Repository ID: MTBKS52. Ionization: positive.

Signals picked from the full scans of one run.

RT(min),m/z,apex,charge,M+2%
17.71,575.520,2.7e1,-,-
17.71,696.641,2.6e1,-,-
17.71,326.882,1.6e1,-,-
17.71,365.896,1.2e1,-,-
17.71,841.658,9.5e0,-,-
17.72,536.510,3.4e1,-,-
17.72,535.497,2.7e1,-,-
17.72,530.854,1.8e1,-,-
17.72,130.089,1.1e1,-,-
17.72,669.618,2.9e1,-,-
17.72,561.513,2.8e1,-,-
17.72,494.465,2.3e1,-,-
17.72,217.109,2.2e1,-,-
17.72,542.573,2.0e1,-,-
17.72,544.484,1.6e1,-,-
17.72,524.837,8.7e0,-,-
17.73,617.578,3.7e1,-,-
17.73,573.510,2.0e1,-,-
17.73,401.952,1.8e1,-,-
17.74,601.552,3.5e1,-,-
17.74,524.523,3.1e1,-,-
17.74,553.554,2.9e1,-,-
17.74,598.643,1.7e1,-,-
17.74,530.455,1.5e1,-,-
17.75,647.618,3.8e1,-,-
17.75,589.540,3.4e1,-,-
17.75,549.511,3.1e1,-,-
17.75,536.520,2.9e1,-,-
17.75,683.643,2.4e1,-,-
17.75,701.678,1.9e1,-,-
17.75,557.488,1.4e1,-,-
17.75,475.414,1.0e1,-,-
17.76,661.624,3.0e1,-,-
17.76,547.507,2.8e1,-,-
17.76,773.682,1.5e1,-,-
17.77,590.568,3.7e1,-,-
17.77,597.527,2.5e1,-,-
17.77,614.554,2.3e1,-,-
17.77,480.462,1.4e1,-,-
17.77,331.210,8.1e0,-,-
